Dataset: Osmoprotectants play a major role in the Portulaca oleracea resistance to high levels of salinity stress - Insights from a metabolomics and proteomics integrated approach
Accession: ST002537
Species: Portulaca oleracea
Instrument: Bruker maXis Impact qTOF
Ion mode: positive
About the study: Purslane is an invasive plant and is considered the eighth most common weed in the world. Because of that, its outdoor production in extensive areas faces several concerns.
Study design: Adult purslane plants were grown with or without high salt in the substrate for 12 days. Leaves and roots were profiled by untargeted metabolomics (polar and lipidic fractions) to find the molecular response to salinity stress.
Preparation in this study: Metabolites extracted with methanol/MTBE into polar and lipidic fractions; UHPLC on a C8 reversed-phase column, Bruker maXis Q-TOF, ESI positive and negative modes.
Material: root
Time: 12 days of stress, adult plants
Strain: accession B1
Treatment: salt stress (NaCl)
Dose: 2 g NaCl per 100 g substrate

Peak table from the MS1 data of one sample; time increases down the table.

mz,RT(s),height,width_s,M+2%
492.8,168,9.2e2,16,-
294.9,168,2.5e3,3,-
399.4,168,2.2e3,4,-
444.4,168,1.8e3,6,-
578.4,168,1.3e3,12,-
400.4,168,9.5e2,5,-
606.5,168,9.4e2,4,-
311.3,169,2.0e3,2,-
286.1,169,1.5e3,23,-
438.4,169,1.0e3,30,-
430.9,169,8.8e2,13,-
410.4,169,1.4e3,9,-
815.5,170,2.5e3,8,-
546.5,170,1.7e3,8,-
372.3,170,9.2e2,22,-
704.5,170,2.3e3,8,-
471.8,170,1.6e3,13,-
836.3,170,8.2e2,3,-
362.9,171,1.1e3,8,-
482.4,172,1.3e3,23,-
663.5,172,1.0e3,65,-
577.4,173,1.8e3,7,-
730.5,173,1.1e3,9,-
618.4,174,1.4e3,8,-
558.5,174,1.4e3,10,-
547.5,174,9.0e2,6,-
1522.0,174,8.6e2,10,-
735.4,174,1.4e3,7,-
602.4,174,1.3e3,8,-
786.6,174,8.2e2,6,-
700.8,175,1.2e3,11,-
1191.8,175,1.1e3,7,-
1100.3,175,8.0e2,3,-
429.4,175,2.5e3,3,-
667.4,175,2.1e3,8,-
936.7,175,1.4e3,5,-
344.2,175,1.3e3,107,-
955.6,175,1.1e3,8,-
327.2,176,1.8e3,9,-
739.5,176,9.4e2,12,-
307.2,176,2.4e3,6,-
449.4,176,2.3e3,3,-
989.7,176,1.3e3,9,-
468.4,176,1.3e3,14,-
1145.8,176,1.1e3,8,-
354.3,176,9.6e2,19,-
345.1,177,1.3e3,13,-
315.2,177,1.0e3,6,-
378.9,177,9.8e2,15,-
668.4,177,1.0e3,7,-
559.4,177,8.8e2,7,-
362.9,178,1.4e3,5,-
417.4,178,9.0e2,6,-
598.4,178,1.4e3,10,-
463.3,178,1.1e3,7,-
359.3,178,1.1e3,42,-
1025.8,178,9.5e2,4,-
1042.8,179,1.1e3,3,-
810.1,179,9.3e2,2,-
408.4,179,8.4e2,5,-
467.3,179,1.8e3,5,-
468.4,179,1.1e3,20,-
867.6,179,9.8e2,13,-
402.4,180,8.4e2,5,-
836.3,180,9.8e2,9,-
323.1,181,2.4e3,3,-
437.3,181,2.3e3,5,-
327.2,181,2.1e3,3,-
613.4,181,2.1e3,6,-
453.3,181,2.0e3,8,-
485.3,181,1.8e3,5,-
444.4,181,9.4e2,6,-
781.1,181,9.0e2,13,-
430.9,181,8.6e2,9,-
758.6,181,2.5e3,3,-
362.9,181,1.2e3,2,-
926.2,181,1.0e3,7,-
308.2,181,9.2e2,9,-
739.2,181,8.5e2,4,-
301.1,182,1.8e3,3,-
592.5,182,1.8e3,8,-
486.3,182,1.1e3,2,-
327.2,182,1.5e3,3,-
445.4,182,9.8e2,8,-
704.5,182,8.5e2,4,-
925.7,183,9.6e2,11,-
407.3,183,1.6e3,9,-
965.6,183,1.3e3,16,-
681.5,183,8.9e2,7,-
436.3,183,8.3e2,19,-
779.5,184,1.2e3,12,-
960.7,184,1.0e3,19,-
954.7,184,1.0e3,6,-
295.3,184,1.1e3,16,-
324.1,184,1.1e3,9,-
762.5,184,1.1e3,8,-
751.5,184,8.6e2,14,-
327.2,185,1.7e3,2,-
896.6,185,8.6e2,3,-
323.1,185,2.5e3,6,-
431.2,185,1.1e3,43,-
378.9,185,9.2e2,2,-
509.8,185,8.9e2,30,-
330.2,186,9.0e2,12,-
301.1,187,2.0e3,17,-
362.9,187,1.4e3,8,-
940.5,187,1.1e3,10,-
742.5,187,9.0e2,10,-
353.3,187,8.6e2,26,-
778.5,187,2.3e3,9,-
371.3,187,2.1e3,4,-
759.6,187,1.4e3,12,-
617.4,187,1.0e3,7,-
327.2,188,1.7e3,6,-
339.3,188,1.1e3,35,-
378.9,188,9.8e2,8,-
505.9,188,1.3e3,81,-
372.9,189,8.7e2,16,-
430.9,189,9.0e2,9,-
492.8,189,8.4e2,2,-
955.2,189,8.1e2,10,-
692.5,190,1.7e3,9,-
601.4,190,1.1e3,7,-
285.0,190,1.8e3,30,-
809.6,190,8.2e2,31,-
817.5,191,1.6e3,5,-
286.1,191,1.1e3,7,-
371.3,191,2.5e3,2,-
440.9,191,1.2e3,14,-
406.3,191,8.0e2,11,-
490.9,192,1.4e3,62,-
661.8,192,9.4e2,5,-
331.9,192,9.0e2,18,-
959.9,192,8.7e2,22,-
720.2,192,8.1e2,11,-
452.4,192,1.2e3,7,-
415.3,192,9.0e2,7,-
382.3,193,8.9e2,5,-
1013.2,193,8.9e2,20,-
451.4,193,2.2e3,10,-
483.3,193,1.3e3,9,-
443.4,194,2.3e3,8,-
467.3,194,2.1e3,10,-
481.4,194,1.4e3,9,-
810.6,194,1.1e3,10,-
482.4,194,8.2e2,4,-
323.1,194,2.3e3,8,-
910.6,194,9.0e2,8,-
751.5,194,8.6e2,7,-
701.3,194,8.6e2,5,-
297.9,195,2.1e3,16,-
432.3,195,8.1e2,4,-
371.3,195,2.2e3,9,-
345.1,195,1.3e3,14,-
745.6,195,1.0e3,11,-
954.7,195,8.7e2,15,-
778.2,195,8.6e2,25,-
327.1,196,1.9e3,12,-
373.9,196,9.8e2,16,-
411.4,196,9.2e2,10,-
700.8,196,8.3e2,13,-
817.5,196,2.3e3,7,-
307.2,196,2.2e3,11,-
495.8,196,1.2e3,37,-
425.4,196,1.1e3,11,-
489.8,196,1.0e3,4,-
453.8,196,9.6e2,5,-
796.6,197,2.5e3,7,-
362.9,197,1.4e3,8,-
915.6,197,1.3e3,9,-
523.9,197,1.2e3,81,-
561.4,197,9.2e2,6,-
444.4,198,1.0e3,6,-
468.4,198,9.6e2,8,-
430.9,198,8.0e2,8,-
926.2,198,9.6e2,10,-
461.4,199,1.7e3,11,-
327.2,199,1.7e3,4,-
1522.0,199,1.4e3,2,-
307.2,199,2.0e3,3,-
286.1,199,1.3e3,6,-
315.2,199,1.1e3,16,-
925.7,199,8.6e2,2,-
353.3,200,8.5e2,7,-
896.6,201,8.0e2,6,-
301.1,201,1.5e3,3,-
720.2,201,8.0e2,7,-
299.9,202,1.2e3,30,-
816.9,202,8.9e2,6,-
718.5,203,2.4e3,14,-
499.3,203,9.9e2,6,-
327.2,203,1.8e3,6,-
301.1,203,1.8e3,8,-
936.7,204,9.2e2,9,-
286.1,205,1.3e3,8,-
781.1,205,8.4e2,4,-
941.6,205,1.5e3,7,-
486.3,205,1.4e3,25,-
425.4,205,1.4e3,2,-
362.9,205,1.4e3,5,-
732.6,205,1.2e3,19,-
295.3,205,1.0e3,16,-
285.0,206,1.7e3,4,-
925.7,206,9.8e2,5,-
359.3,206,8.7e2,8,-
353.3,207,1.0e3,9,-
406.3,207,8.9e2,7,-
327.2,207,1.6e3,3,-
550.6,207,1.2e3,14,-
662.1,207,9.6e2,14,-
984.2,207,9.0e2,55,-
425.4,208,1.2e3,6,-
436.3,208,1.0e3,8,-
323.1,209,2.5e3,8,-
439.4,209,1.1e3,10,-
882.7,209,1.0e3,11,-
770.6,209,1.0e3,14,-
443.4,209,2.2e3,8,-
635.5,209,1.1e3,8,-
1012.7,209,9.0e2,7,-
327.2,210,2.0e3,6,-
371.3,210,2.0e3,6,-
286.1,210,9.7e2,8,-
359.3,210,8.5e2,11,-
661.8,210,8.1e2,4,-
307.2,210,2.3e3,2,-
738.5,210,2.0e3,7,-
471.8,210,1.5e3,4,-
362.9,210,1.3e3,5,-
489.8,210,1.1e3,2,-
425.4,210,9.6e2,11,-
797.2,210,8.7e2,6,-
431.2,210,8.7e2,12,-
466.4,211,1.5e3,7,-
759.2,211,1.2e3,37,-
509.8,211,9.6e2,20,-
433.3,211,8.4e2,2,-
1522.0,211,1.6e3,16,-
630.5,211,1.3e3,5,-
739.9,211,9.4e2,2,-
409.4,211,9.4e2,4,-
955.2,212,8.6e2,21,-
360.3,212,8.2e2,27,-
739.2,212,8.0e2,13,-
651.4,212,1.8e3,8,-
306.1,212,1.1e3,7,-
377.3,212,9.0e2,12,-
796.5,213,1.5e3,10,-
424.9,213,1.3e3,42,-
816.9,213,8.5e2,7,-
449.4,213,2.1e3,6,-
430.9,213,1.1e3,15,-
734.6,213,9.4e2,5,-
916.5,214,1.9e3,12,-
301.1,214,1.9e3,6,-
797.5,214,1.2e3,10,-
720.2,215,1.2e3,7,-
838.6,215,9.7e2,15,-
308.2,215,8.4e2,18,-
758.9,215,2.0e3,6,-
848.5,215,1.8e3,10,-
372.9,215,8.4e2,4,-
362.9,216,1.4e3,4,-
353.3,216,1.1e3,30,-
797.6,216,9.9e2,33,-
307.2,216,2.3e3,13,-
323.1,216,2.3e3,2,-
917.5,216,1.2e3,10,-
781.1,216,8.4e2,18,-
327.2,217,2.1e3,5,-
742.5,217,1.1e3,9,-
295.9,217,8.6e2,5,-
372.3,218,1.1e3,131,-
549.4,218,9.7e2,8,-
471.8,218,1.8e3,4,-
362.9,218,1.5e3,4,-
867.6,218,8.6e2,21,-
1099.8,218,8.6e2,6,-
354.3,219,1.0e3,12,-
407.3,219,8.5e2,8,-
327.2,219,1.8e3,7,-
967.6,219,1.7e3,9,-
962.7,219,1.5e3,9,-
586.6,219,1.2e3,12,-
323.1,220,2.4e3,8,-
362.9,220,1.7e3,5,-
301.1,220,1.5e3,4,-
430.9,220,1.3e3,8,-
286.1,220,9.2e2,5,-
777.5,221,2.3e3,9,-
310.9,221,2.2e3,52,-
778.2,221,1.3e3,17,-
719.9,221,8.6e2,13,-
772.6,222,1.1e3,10,-
806.6,222,9.4e2,8,-
778.6,222,1.6e3,8,-
793.5,222,1.3e3,9,-
295.3,222,1.1e3,22,-
315.2,222,1.1e3,54,-
371.3,223,2.5e3,12,-
751.5,223,8.2e2,8,-
295.9,223,1.0e3,4,-
739.2,223,9.4e2,6,-
506.8,223,8.6e2,12,-
299.9,224,1.2e3,23,-
810.1,224,1.1e3,26,-
809.6,224,8.6e2,13,-
301.1,224,1.8e3,6,-
925.7,224,9.7e2,18,-
642.8,224,9.5e2,18,-
575.5,224,8.5e2,9,-
495.8,225,9.8e2,19,-
431.2,226,1.1e3,6,-
955.2,226,9.2e2,10,-
388.3,226,1.2e3,39,-
923.0,226,1.1e3,38,-
1042.2,226,9.8e2,7,-
406.3,226,9.2e2,13,-
301.1,228,2.0e3,4,-
526.4,228,9.6e2,26,-
907.5,228,9.0e2,8,-
926.2,228,9.0e2,3,-
836.6,228,8.1e2,4,-
354.3,229,9.8e2,19,-
330.2,229,9.1e2,6,-
286.1,230,1.2e3,9,-
295.9,230,8.2e2,20,-
954.7,230,1.0e3,26,-
430.9,230,9.7e2,6,-
339.3,230,9.6e2,40,-
587.5,230,8.7e2,5,-
307.2,231,2.5e3,13,-
867.6,231,9.9e2,48,-
803.6,231,8.8e2,8,-
371.3,231,2.5e3,8,-
362.9,232,1.5e3,11,-
897.1,232,1.1e3,30,-
778.2,233,8.2e2,6,-
286.1,233,1.0e3,5,-
468.4,233,8.2e2,5,-
285.0,234,2.1e3,54,-
301.1,234,2.1e3,5,-
360.3,234,8.2e2,9,-
1522.0,235,1.7e3,3,-
489.8,235,1.0e3,5,-
432.4,235,1.9e3,5,-
471.8,235,1.4e3,13,-
489.4,235,1.4e3,10,-
339.3,235,1.1e3,4,-
436.3,235,1.0e3,39,-
452.4,236,1.2e3,12,-
778.6,236,8.8e2,6,-
839.1,237,1.5e3,30,-
809.6,237,1.0e3,16,-
301.1,237,2.0e3,4,-
310.9,238,1.5e3,6,-
453.4,238,8.8e2,7,-
307.2,239,2.1e3,3,-
772.6,239,1.9e3,15,-
778.2,239,1.1e3,5,-
359.3,239,1.0e3,27,-
751.5,239,8.4e2,9,-
362.9,239,1.5e3,10,-
424.4,239,8.0e2,7,-
817.7,240,1.3e3,3,-
955.7,240,8.3e2,6,-
327.2,240,2.2e3,11,-
734.6,240,1.7e3,7,-
855.6,240,1.2e3,12,-
430.9,240,1.1e3,12,-
468.4,240,1.0e3,11,-
458.3,240,9.4e2,11,-
739.2,241,1.1e3,11,-
722.5,241,1.2e3,15,-
440.9,241,1.0e3,19,-
461.4,241,9.9e2,29,-
840.6,241,8.4e2,9,-
290.1,241,8.1e2,6,-
623.1,241,8.0e2,2,-
654.5,242,2.1e3,5,-
441.4,242,1.1e3,8,-
372.9,242,9.1e2,6,-
301.1,242,2.1e3,7,-
448.3,242,2.0e3,22,-
817.7,242,1.5e3,2,-
735.6,242,1.2e3,10,-
299.9,243,9.0e2,8,-
295.3,244,9.0e2,6,-
734.6,244,2.0e3,7,-
323.2,245,2.4e3,4,-
854.6,245,1.4e3,9,-
497.4,245,1.2e3,9,-
324.1,245,1.0e3,5,-
506.8,245,8.1e2,3,-
718.5,245,1.1e3,10,-
438.4,245,1.0e3,10,-
286.1,245,8.4e2,9,-
816.7,246,2.5e3,5,-
471.8,246,1.1e3,12,-
655.5,246,1.1e3,8,-
